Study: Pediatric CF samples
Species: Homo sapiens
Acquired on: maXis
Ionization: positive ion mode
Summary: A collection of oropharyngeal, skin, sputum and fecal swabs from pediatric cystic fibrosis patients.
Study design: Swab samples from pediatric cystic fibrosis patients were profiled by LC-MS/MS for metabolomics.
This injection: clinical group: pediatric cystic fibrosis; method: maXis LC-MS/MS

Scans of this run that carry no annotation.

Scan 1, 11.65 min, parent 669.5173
VERY STRONG (over 50%) at m/z 669.5220 385.2349.
STRONG (20 to 50%) at m/z 667.4872 387.2532 666.5648 365.1322 383.2156.
MEDIUM (5 to 20%) at m/z 343.2193 389.2251 388.2505 325.1934 648.1179 599.4656 667.5734 151.1107 359.2184 283.2622 107.0851.

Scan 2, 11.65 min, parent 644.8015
VERY STRONG (over 50%) at m/z 361.2305 447.2939 291.2180 233.1765 505.3307 175.1313 438.2858 563.3762.
STRONG (20 to 50%) at m/z 438.7906 642.4763 641.4706 359.2196 622.4435 157.1219 642.5130 621.4269 389.2532 95.0841.

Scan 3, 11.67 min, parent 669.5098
VERY STRONG (over 50%) at m/z 385.2328 669.5112.
STRONG (20 to 50%) at m/z 386.2368 666.5615 387.2418.
MEDIUM (5 to 20%) at m/z 667.4889 667.5576 383.2198 365.1375 599.4589 388.2454 361.2325 151.1161 145.0974 329.2459 411.2834 359.2280 389.2342.

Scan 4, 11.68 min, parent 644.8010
VERY STRONG (over 50%) at m/z 447.2942 233.1756 117.0899 505.3325 621.4148.
STRONG (20 to 50%) at m/z 563.3700 115.0731 438.2804 448.2965 361.2367 175.1281 251.1829 380.2383 108.0859 302.2108 389.2353 197.1091 641.4912.

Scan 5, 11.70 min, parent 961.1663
VERY STRONG (over 50%) at m/z 961.1642 958.6939 958.1929.
STRONG (20 to 50%) at m/z 959.1846 447.2893 737.5004 175.1328 157.1197 291.2196 244.1670 957.6747 273.1803.
MEDIUM (5 to 20%) at m/z 795.5502 331.2361 563.3787 186.1260 561.3665 389.2751.

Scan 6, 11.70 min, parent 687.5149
VERY STRONG (over 50%) at m/z 685.5003 401.2287 687.5165 403.2435.
STRONG (20 to 50%) at m/z 402.2279.
MEDIUM (5 to 20%) at m/z 404.2438 684.5698 619.4599 285.1809 412.3618 317.1757 339.1077 297.2761 291.1539 684.5126 242.1451 375.2569 395.3634.

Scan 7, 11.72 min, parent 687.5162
VERY STRONG (over 50%) at m/z 401.2281 685.4986.
STRONG (20 to 50%) at m/z 687.5174 403.2455.
MEDIUM (5 to 20%) at m/z 402.2215 684.5440 404.2607 283.2660 375.2506 183.1105 613.4929 375.2080.
WEAK (up to 5%) at m/z 345.2151 515.4174 113.0870 443.3531 159.1293 149.1265.

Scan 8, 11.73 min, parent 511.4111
VERY STRONG (over 50%) at m/z 227.1396.
STRONG (20 to 50%) at m/z 511.4137.
MEDIUM (5 to 20%) at m/z 228.1444 229.1530.
WEAK (up to 5%) at m/z 135.1133 422.4732 287.1850 105.0703 109.1022 121.1001 283.2616 279.1548 177.0742 205.1588 508.3450 190.1285 240.2719 509.2975.

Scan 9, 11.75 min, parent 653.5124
VERY STRONG (over 50%) at m/z 337.1046 367.2244.
STRONG (20 to 50%) at m/z 651.4998 338.1040.
MEDIUM (5 to 20%) at m/z 369.2366 309.2761 195.1026 368.2275 217.1167 395.2543 371.2219 280.2551 636.5862 373.2345 107.0851 339.1216.
WEAK (up to 5%) at m/z 263.2344 371.2553.

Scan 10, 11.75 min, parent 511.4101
VERY STRONG (over 50%) at m/z 227.1403.
STRONG (20 to 50%) at m/z 511.4103.
MEDIUM (5 to 20%) at m/z 228.1435 422.4705.
WEAK (up to 5%) at m/z 229.1447 240.2677.

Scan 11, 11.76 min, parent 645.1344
VERY STRONG (over 50%) at m/z 447.2916 505.3359 175.1320 621.4186 233.1746 563.3779 389.2528 117.0900.
STRONG (20 to 50%) at m/z 643.4808 157.1193 409.2702 371.2401 115.0740 380.2488 506.3467 409.7706 313.1953 438.2918.

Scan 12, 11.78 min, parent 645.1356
VERY STRONG (over 50%) at m/z 389.2508 447.2931 233.1736 175.1338 621.4160 117.0928 563.3796 643.4988 273.1855.
STRONG (20 to 50%) at m/z 186.1252 505.3372 409.2678 448.2931 438.2821 642.4783 561.3605 351.2260 349.2505.

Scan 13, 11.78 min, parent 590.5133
VERY STRONG (over 50%) at m/z 283.2607.
MEDIUM (5 to 20%) at m/z 284.2696 275.1619 303.1888 109.0641.
WEAK (up to 5%) at m/z 119.0850 276.1617 587.4587 105.0692 133.1000 111.0825 145.1018 189.1261 121.1009 109.1025 149.0944 290.2149 283.1727.

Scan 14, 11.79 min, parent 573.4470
VERY STRONG (over 50%) at m/z 227.2008 291.1930 573.4475.
STRONG (20 to 50%) at m/z 233.1132.
MEDIUM (5 to 20%) at m/z 261.1476 234.1200 365.1389 571.4109.
WEAK (up to 5%) at m/z 337.1058 263.1626 283.2650 289.1746 107.0877 485.3694 338.1044 251.2449 292.1931 443.3465.

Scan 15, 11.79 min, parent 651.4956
VERY STRONG (over 50%) at m/z 337.1027.
STRONG (20 to 50%) at m/z 367.2257 648.4371 651.4946 338.1058.
MEDIUM (5 to 20%) at m/z 648.1075 649.1077 648.7706 649.4401 368.2247 649.4748 369.2323 649.5178.
WEAK (up to 5%) at m/z 649.5659 123.1158 396.2549 370.2439 256.2079.

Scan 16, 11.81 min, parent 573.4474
VERY STRONG (over 50%) at m/z 227.1989 573.4503.
STRONG (20 to 50%) at m/z 233.1142 291.1912.
MEDIUM (5 to 20%) at m/z 337.1064 261.1463 228.2036 234.1142 443.3370 263.1632 159.1118 571.4353 570.4571.
WEAK (up to 5%) at m/z 99.0466 195.1314 283.2629 287.1848 347.0335.

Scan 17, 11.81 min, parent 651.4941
VERY STRONG (over 50%) at m/z 337.1024.
STRONG (20 to 50%) at m/z 648.4428 338.1087 367.2218 648.7724 651.4951.
MEDIUM (5 to 20%) at m/z 648.1066 649.1131 369.2412 649.5391 649.4417 371.2530 368.2275.
WEAK (up to 5%) at m/z 175.1349 133.0993 589.4652 339.1058 341.2317.

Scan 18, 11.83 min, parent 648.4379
VERY STRONG (over 50%) at m/z 337.1040.
STRONG (20 to 50%) at m/z 648.4377 447.2941.
MEDIUM (5 to 20%) at m/z 505.3351 621.4148 233.1726 338.1064 646.5118 175.1356 563.3829 389.2517 117.0903 367.2255 409.2693 351.2216 645.5003 506.3384 380.2408.

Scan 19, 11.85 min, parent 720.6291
VERY STRONG (over 50%) at m/z 283.2607.
STRONG (20 to 50%) at m/z 284.2633.
MEDIUM (5 to 20%) at m/z 227.1992 718.5151 717.5229 209.1197 307.2654 309.2679 720.6269 717.5679 223.1406 437.2796 405.2537 367.2155 718.6036 147.1218 163.0732 81.0708.

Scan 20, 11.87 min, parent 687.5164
VERY STRONG (over 50%) at m/z 403.2441 687.5141.
STRONG (20 to 50%) at m/z 401.2314 685.4957.
MEDIUM (5 to 20%) at m/z 404.2483 377.2308 402.2371 684.5608 375.2128 177.1155 207.1022 283.2580 195.1014 217.1960.
WEAK (up to 5%) at m/z 683.5510 428.2843 621.4795 625.4791.

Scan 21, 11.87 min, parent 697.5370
VERY STRONG (over 50%) at m/z 697.5442 385.2350 413.2642.
STRONG (20 to 50%) at m/z 695.5735 695.5208.
MEDIUM (5 to 20%) at m/z 181.1211 123.0789 193.1248 118.0593 415.2448 387.2059 329.2419 309.2701 596.4808 401.2285 483.3796 177.1649 186.1372.

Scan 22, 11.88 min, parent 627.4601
VERY STRONG (over 50%) at m/z 471.3805 625.4982.
STRONG (20 to 50%) at m/z 317.1694 627.4604 472.3856.
MEDIUM (5 to 20%) at m/z 315.1542 319.1866 343.2300 329.2067 345.2172 625.4426 283.2677 151.1138 167.1078 163.1109 183.0975 316.1686 124.0853.

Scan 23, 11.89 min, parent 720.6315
VERY STRONG (over 50%) at m/z 283.2617.
MEDIUM (5 to 20%) at m/z 307.2568 284.2658 717.5190 437.2982 718.6049 165.0863 197.1363 718.5441 309.2726 251.1623 405.2236 199.1385 245.2274 434.2586 107.0823 187.1464 293.1206.

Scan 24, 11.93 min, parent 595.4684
VERY STRONG (over 50%) at m/z 593.5097 311.1960.
MEDIUM (5 to 20%) at m/z 312.1999 595.4754.

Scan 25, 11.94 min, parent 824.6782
VERY STRONG (over 50%) at m/z 255.2318.
STRONG (20 to 50%) at m/z 824.6869 822.5717 821.6335.
MEDIUM (5 to 20%) at m/z 822.6250 822.9000 283.2638 337.1083 822.7158 145.0965 289.1048 307.2629 512.4014 123.0784 467.3105 256.2319 758.5561 319.1865.

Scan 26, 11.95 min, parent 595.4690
VERY STRONG (over 50%) at m/z 593.5081 311.1976.
MEDIUM (5 to 20%) at m/z 595.4661 312.1984.
WEAK (up to 5%) at m/z 593.4343 313.2059 177.1310 109.0998 147.1179.

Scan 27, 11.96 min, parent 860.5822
VERY STRONG (over 50%) at m/z 792.5936.
STRONG (20 to 50%) at m/z 793.5975.
MEDIUM (5 to 20%) at m/z 794.6023 814.5742 443.3417 549.4354 227.1456 857.6172 662.6197 311.2986 858.6184 679.4590 267.1615 193.1203 795.5544 337.1100 215.1395 858.6612.

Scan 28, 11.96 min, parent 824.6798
VERY STRONG (over 50%) at m/z 255.2301.
STRONG (20 to 50%) at m/z 256.2318.
MEDIUM (5 to 20%) at m/z 824.6879 337.1064 822.2418 822.5794 821.6357 822.9020 822.5498 283.2695 133.1007 821.5717 133.0850 267.1549 737.5192 480.5324.
WEAK (up to 5%) at m/z 554.3784 571.4393.

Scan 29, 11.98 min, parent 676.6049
VERY STRONG (over 50%) at m/z 365.1349 283.2607.
STRONG (20 to 50%) at m/z 337.1040.
MEDIUM (5 to 20%) at m/z 395.2538 366.1370 284.2617 673.5084 133.1035 674.4954.
WEAK (up to 5%) at m/z 325.2733 361.2330 359.2126 338.1099 389.2313 149.0953 183.1349 333.1695 362.2449.

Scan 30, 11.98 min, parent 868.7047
VERY STRONG (over 50%) at m/z 255.2307.
STRONG (20 to 50%) at m/z 866.6661 868.7106.
MEDIUM (5 to 20%) at m/z 864.6681 865.6910 291.2126 512.3465 299.2600 865.5956 165.1256 502.4042 139.1099 252.1289 194.0994 543.4371 581.4167 757.5116 166.0881.

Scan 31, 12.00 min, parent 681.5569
VERY STRONG (over 50%) at m/z 365.1351.
STRONG (20 to 50%) at m/z 337.1039 681.5656 395.2549 366.1357 679.5352.
MEDIUM (5 to 20%) at m/z 397.2700 283.2634 338.1090 367.1419.
WEAK (up to 5%) at m/z 399.2151 207.1326 396.2566 123.0798 679.5977 339.1164 301.1747 284.2614.

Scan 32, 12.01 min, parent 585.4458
VERY STRONG (over 50%) at m/z 283.2616.
STRONG (20 to 50%) at m/z 301.1753.
MEDIUM (5 to 20%) at m/z 585.4446 582.4801 583.4815 275.1589 151.1105.
WEAK (up to 5%) at m/z 325.2668 273.1506 283.3322 231.2111 162.1379 103.9511 303.1412 581.3452 305.2078 332.2281 302.1753.

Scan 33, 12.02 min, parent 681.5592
VERY STRONG (over 50%) at m/z 365.1341.
STRONG (20 to 50%) at m/z 337.1032 681.5613 679.5359.
MEDIUM (5 to 20%) at m/z 366.1371 395.2562 338.1043.
WEAK (up to 5%) at m/z 397.2708 399.2158 396.2580 401.2290 207.1379 283.2727 298.2722 244.1382 367.1421 151.1121 177.0929.

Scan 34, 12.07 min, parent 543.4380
VERY STRONG (over 50%) at m/z 259.1638.
MEDIUM (5 to 20%) at m/z 543.4365 260.1684 201.0870 283.2662 191.1133 541.4256.
WEAK (up to 5%) at m/z 101.0610 201.1657 351.3276 158.9660 121.0962 124.0844 337.0718 337.1007 162.1343 540.4637 261.1763.

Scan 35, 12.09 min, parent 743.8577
VERY STRONG (over 50%) at m/z 741.5743 175.1320 117.0896 233.1750 737.4991 157.1218 505.3307 621.4112 447.2933 389.2516.
STRONG (20 to 50%) at m/z 291.2125 438.2906 186.1225 563.3760 679.4591 467.3102 215.1470 738.4980.

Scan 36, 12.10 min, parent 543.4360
VERY STRONG (over 50%) at m/z 259.1644.
MEDIUM (5 to 20%) at m/z 201.0870 541.4218 283.2595 543.4304 260.1666.
WEAK (up to 5%) at m/z 127.1113 123.1187 95.0861 257.1458 173.1319 277.1794 81.0685 90.9790 215.1776 317.8773 451.5188 149.1332.

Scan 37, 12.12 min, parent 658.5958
VERY STRONG (over 50%) at m/z 309.2785.
STRONG (20 to 50%) at m/z 373.2328 310.2813.
MEDIUM (5 to 20%) at m/z 311.2932 379.2589 374.2411.
WEAK (up to 5%) at m/z 655.5300 312.2927 655.4856 656.4992 387.2478 380.2577 175.1163 115.0753 147.1152 343.2180 119.0854 371.2514.

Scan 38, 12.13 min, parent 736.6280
VERY STRONG (over 50%) at m/z 255.2299.
STRONG (20 to 50%) at m/z 283.2596 453.2954.
MEDIUM (5 to 20%) at m/z 117.0903 256.2328 297.2737 233.1747 733.6100 734.6129 563.3889 175.1356 505.3284 736.6360 454.2981 389.2494 298.2834 621.4199 445.2711.

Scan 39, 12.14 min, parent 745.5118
VERY STRONG (over 50%) at m/z 745.5102 737.5057 743.5347 742.5868 175.1292 679.4615 467.3027 680.4523 621.4113 409.2646 741.5763 447.2910 244.1673 505.3408.
STRONG (20 to 50%) at m/z 496.3247 233.1753 157.1221 117.0911.

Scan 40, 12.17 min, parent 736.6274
VERY STRONG (over 50%) at m/z 255.2293.
STRONG (20 to 50%) at m/z 283.2619.
MEDIUM (5 to 20%) at m/z 256.2321 453.2951 736.6280 297.2784 733.5933 734.6160 298.2791 505.3303 454.2980 447.2956.
WEAK (up to 5%) at m/z 117.0884 121.1002 602.4955 175.1292 149.1276 157.1237.

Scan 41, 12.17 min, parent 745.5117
VERY STRONG (over 50%) at m/z 745.5069 117.0904 742.5815 743.5832 389.2486 447.2900 409.2659.
STRONG (20 to 50%) at m/z 175.1331 505.3314 741.5867 621.4155 233.1702 438.2834 157.1232 737.5018 563.3690 291.2165 351.2179.

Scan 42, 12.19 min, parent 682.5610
VERY STRONG (over 50%) at m/z 365.1354.
STRONG (20 to 50%) at m/z 682.5641 337.1036 366.1387 397.2680.
MEDIUM (5 to 20%) at m/z 679.5503 338.1073 151.1114 401.2321 398.2678 207.1383 385.2281 367.1382 395.2589 680.5196 345.2084 235.1696 339.1075.

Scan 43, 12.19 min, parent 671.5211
VERY STRONG (over 50%) at m/z 387.2502 671.5231.
STRONG (20 to 50%) at m/z 669.5030 385.2358 388.2544 389.2318.
MEDIUM (5 to 20%) at m/z 668.1151 668.4947 667.7900 512.4158 357.2059 383.2185 281.1396 602.5139 243.1320 360.2353 509.3867 223.0865.

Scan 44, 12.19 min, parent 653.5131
VERY STRONG (over 50%) at m/z 337.1043.
STRONG (20 to 50%) at m/z 369.2397.
MEDIUM (5 to 20%) at m/z 338.1104 653.5101 651.5515.
WEAK (up to 5%) at m/z 339.1059 651.4922 370.2397 343.2278 345.2400 309.2888 371.2646 262.2576 87.0426 152.1147.

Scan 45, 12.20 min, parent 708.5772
VERY STRONG (over 50%) at m/z 365.1358.
STRONG (20 to 50%) at m/z 366.1382.
MEDIUM (5 to 20%) at m/z 311.2913 708.5861 361.2328 139.0718 706.5233 145.1037 425.2599.
WEAK (up to 5%) at m/z 197.0788 268.1720 279.1559 189.1621 706.6255 201.0599 209.1149 704.5123 263.1678.

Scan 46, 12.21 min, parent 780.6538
VERY STRONG (over 50%) at m/z 255.2297.
MEDIUM (5 to 20%) at m/z 780.6530 256.2327 283.2597 297.2782 777.5905 495.3261 778.6053.
WEAK (up to 5%) at m/z 497.3228 133.0861 438.7832 175.1446 467.3076 241.2200 233.1590 417.3574 257.2302 443.2834.

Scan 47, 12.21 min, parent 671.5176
VERY STRONG (over 50%) at m/z 387.2499 671.5186.
STRONG (20 to 50%) at m/z 388.2529 667.7838 385.2372.
MEDIUM (5 to 20%) at m/z 669.5046 668.4843 389.2308 345.1989 668.4500 555.4329 386.2375 281.1406 359.2182 365.1375 471.3766 513.4215 201.1601.

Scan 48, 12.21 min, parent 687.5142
VERY STRONG (over 50%) at m/z 403.2456 687.5150.
STRONG (20 to 50%) at m/z 404.2483 685.5092.
MEDIUM (5 to 20%) at m/z 283.2602 125.0953 401.2278 345.2000 401.2541 209.0756 377.2232 385.2392 329.2087 303.2319 352.2322 443.3501 111.0780 684.5388.

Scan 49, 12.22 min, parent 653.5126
VERY STRONG (over 50%) at m/z 337.1036.
STRONG (20 to 50%) at m/z 653.5209 369.2411.
MEDIUM (5 to 20%) at m/z 338.1065 370.2379 651.5450 339.1093.
WEAK (up to 5%) at m/z 341.2105 397.2727 651.4972 309.2813 157.1029 343.1854 283.2586.

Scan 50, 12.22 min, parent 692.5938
VERY STRONG (over 50%) at m/z 255.2295.
STRONG (20 to 50%) at m/z 283.2599.
MEDIUM (5 to 20%) at m/z 297.2762 689.5378 256.2336 284.2629 411.2537 107.0882 692.5877 690.5280 189.1283 235.1720 667.4529 631.4717 689.5013 377.2321 135.1164 404.2476.

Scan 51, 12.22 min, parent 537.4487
VERY STRONG (over 50%) at m/z 537.4463.
MEDIUM (5 to 20%) at m/z 282.2764 135.1168 109.1014 201.1611 111.0464 281.2929 173.1358 264.2692 97.0646 137.0958 109.0629 401.1109 401.2231 145.0979 93.0717 475.3428 177.1287.

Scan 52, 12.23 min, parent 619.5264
VERY STRONG (over 50%) at m/z 619.5235.
MEDIUM (5 to 20%) at m/z 333.2031 311.2925 309.2786.
WEAK (up to 5%) at m/z 617.4677 180.9894 305.1698 310.2840 334.2030 237.0570 304.1925 283.2764 145.1034 419.1350 199.0190 261.1418 199.1432 475.3731.

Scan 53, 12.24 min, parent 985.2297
VERY STRONG (over 50%) at m/z 175.1323 233.1709 985.2272 157.1201 505.3266 447.3071 407.3026 291.2175 273.1861.
STRONG (20 to 50%) at m/z 679.4568 795.5466 159.1350 328.7470 117.0916 215.1563 970.6634 621.4117 853.5656.

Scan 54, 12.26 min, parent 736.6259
VERY STRONG (over 50%) at m/z 255.2311.
MEDIUM (5 to 20%) at m/z 283.2606 453.2949 256.2341 233.1712 297.2774 736.6285 602.5115 175.1311 455.3135 117.0948 447.2962 284.2601.
WEAK (up to 5%) at m/z 177.1196 225.1817 119.0878 184.0761 298.2779.

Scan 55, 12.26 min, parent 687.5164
VERY STRONG (over 50%) at m/z 403.2442 687.5144.
MEDIUM (5 to 20%) at m/z 685.5081 684.5342 401.2191 683.5679 511.4166 404.2683 501.3849 666.6368 207.0990 283.2617 311.2989 173.1359 215.1386 203.1402 404.2279 667.6295.

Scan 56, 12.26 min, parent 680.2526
VERY STRONG (over 50%) at m/z 365.1346 337.1037.
MEDIUM (5 to 20%) at m/z 366.1385 283.2617 338.1056 369.2398.
WEAK (up to 5%) at m/z 397.2684 367.1414 284.2621 207.1367 339.1139 664.6367 345.2360 343.2234 280.2650 371.2569 227.2010 379.2231.

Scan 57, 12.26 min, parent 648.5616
VERY STRONG (over 50%) at m/z 337.1036.
MEDIUM (5 to 20%) at m/z 255.2305 338.1062.
WEAK (up to 5%) at m/z 361.2314 149.1345 645.5054 159.1156 133.0979 309.2749 97.0639 167.1069 107.0862 149.0951 179.1023 147.1158.

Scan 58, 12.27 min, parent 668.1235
VERY STRONG (over 50%) at m/z 668.1224 665.5651 664.5538 505.3343 666.5690.
STRONG (20 to 50%) at m/z 389.2493 563.3813 175.1342 117.0891 380.2416 365.1366 438.2939 622.4199 387.2485 447.2901 291.2236.
MEDIUM (5 to 20%) at m/z 329.2477 186.1234.

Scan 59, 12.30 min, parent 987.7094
VERY STRONG (over 50%) at m/z 987.7041 985.7337.
STRONG (20 to 50%) at m/z 985.2281 175.1326 984.7394 215.1434 157.1216 233.1753 117.0896 115.0761 737.5058.
MEDIUM (5 to 20%) at m/z 244.1666 679.4643 447.2986 331.2254 291.2146 235.1582 563.3864.

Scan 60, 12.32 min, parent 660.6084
VERY STRONG (over 50%) at m/z 309.2766.
STRONG (20 to 50%) at m/z 310.2790.
MEDIUM (5 to 20%) at m/z 311.2969 389.2491 117.0900 233.1715 447.2904 657.5432 157.1227 505.3325 658.5446 175.1313 379.2589 563.3745 621.4012 345.2399 115.0737 564.3868.

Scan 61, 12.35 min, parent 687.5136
VERY STRONG (over 50%) at m/z 403.2487 687.5146.
MEDIUM (5 to 20%) at m/z 685.5393 404.2528 255.2290 297.2726 622.5301 667.7659 265.2530 667.4601 667.8000 282.2770 375.2033 685.4356 501.3984 283.2571 401.2267 123.0791.

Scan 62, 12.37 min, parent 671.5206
VERY STRONG (over 50%) at m/z 387.2499 671.5215.
MEDIUM (5 to 20%) at m/z 388.2492 667.7913 668.1235 668.4638 669.5081 389.2560 668.7870 555.4293.
WEAK (up to 5%) at m/z 365.1342 309.2817 669.5485 376.2513 613.4863 667.4670 357.2038 669.4575.

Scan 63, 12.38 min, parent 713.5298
VERY STRONG (over 50%) at m/z 401.2293 713.5285.
STRONG (20 to 50%) at m/z 402.2352 711.5497 711.5727 429.2591 309.2744.
MEDIUM (5 to 20%) at m/z 403.2564 710.5264 667.4408 135.1163 215.1481 217.1146 301.1815 117.0904 683.5628 532.7264 327.2172.

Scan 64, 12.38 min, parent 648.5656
VERY STRONG (over 50%) at m/z 337.1031.
STRONG (20 to 50%) at m/z 255.2291.
MEDIUM (5 to 20%) at m/z 338.1053 283.2605.
WEAK (up to 5%) at m/z 284.2669 165.0907 297.2778 256.2368 159.1197 147.1168 107.0857 183.0986 187.1487 151.1040 149.1332 241.1348 167.1063 645.4453.

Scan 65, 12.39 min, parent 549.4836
VERY STRONG (over 50%) at m/z 549.4766 283.2616.
STRONG (20 to 50%) at m/z 284.2729 337.1028 295.2013.
MEDIUM (5 to 20%) at m/z 97.0643 148.1203 140.0820 316.9700 238.2491 383.2219 226.9614 164.1160 278.3313 227.1954 229.1303 270.2802 214.1671.

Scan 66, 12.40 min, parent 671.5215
VERY STRONG (over 50%) at m/z 387.2498 671.5214.
STRONG (20 to 50%) at m/z 388.2542.
MEDIUM (5 to 20%) at m/z 668.4580 668.1295 667.7870 668.7930 669.5053 669.5457 389.2588.
WEAK (up to 5%) at m/z 667.4487 385.2309 345.2411 309.2734 281.2451 555.4224 257.1458 195.0245.

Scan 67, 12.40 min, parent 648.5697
VERY STRONG (over 50%) at m/z 337.1023.
STRONG (20 to 50%) at m/z 255.2324.
MEDIUM (5 to 20%) at m/z 338.1035.
WEAK (up to 5%) at m/z 256.2333 367.2239 283.2618 183.1034 645.4938 158.9650 149.1335 646.4891 211.1511 361.2433 311.1939 646.5258 159.1249.

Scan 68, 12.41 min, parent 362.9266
VERY STRONG (over 50%) at m/z 105.0342 163.0707 243.0945.
STRONG (20 to 50%) at m/z 90.9762 164.0780 205.1235.
MEDIUM (5 to 20%) at m/z 139.1087 101.0628 105.0724 361.1754 158.9606.

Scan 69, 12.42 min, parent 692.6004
VERY STRONG (over 50%) at m/z 255.2290.
STRONG (20 to 50%) at m/z 283.2621.
MEDIUM (5 to 20%) at m/z 256.2344 297.2776 257.2340 667.4545.
WEAK (up to 5%) at m/z 667.7867 284.2640 201.1574 205.1176 365.1386 383.2224 411.2508 690.5303 219.1367 435.2791 299.2581 689.4911.

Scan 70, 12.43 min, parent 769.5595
VERY STRONG (over 50%) at m/z 769.5666 485.2869.
STRONG (20 to 50%) at m/z 262.2498 767.6142 766.6215.
MEDIUM (5 to 20%) at m/z 765.6160 511.4095 486.2923 572.5365 483.2738 512.4227 487.3077 513.3626 767.5394 226.9531 264.1805 426.2344 213.1118.

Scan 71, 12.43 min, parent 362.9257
VERY STRONG (over 50%) at m/z 163.0748 105.0331.
STRONG (20 to 50%) at m/z 158.9611 243.0991 164.0826.
MEDIUM (5 to 20%) at m/z 106.0365 295.1149 205.1490 361.1934 90.9870 90.9721 226.9509 295.0188.

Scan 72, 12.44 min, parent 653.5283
VERY STRONG (over 50%) at m/z 337.1028 653.5277.
STRONG (20 to 50%) at m/z 338.1055.
MEDIUM (5 to 20%) at m/z 369.2392 651.5529 371.2548 370.2467.
WEAK (up to 5%) at m/z 329.2116 367.2228 373.2356 343.2174 371.2212 216.9223 339.1103 149.1308 345.2349 283.2592 315.2324.

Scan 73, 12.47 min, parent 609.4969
VERY STRONG (over 50%) at m/z 609.5012.
STRONG (20 to 50%) at m/z 299.1595.
MEDIUM (5 to 20%) at m/z 183.1003 607.5213 329.2060 325.2085 328.2367 438.2916 226.9496 171.1134 311.1945 327.2162 323.1984 159.1111 284.2707 553.4467 181.1267 123.1197.

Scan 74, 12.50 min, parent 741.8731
VERY STRONG (over 50%) at m/z 739.5869 738.5878.
STRONG (20 to 50%) at m/z 175.1371 447.2888 307.2617 233.1742 273.1872 407.3003 283.2625 505.3335 291.2174 737.5099 389.2432 117.0900 193.1391 235.1650.
MEDIUM (5 to 20%) at m/z 157.1208 196.1331.
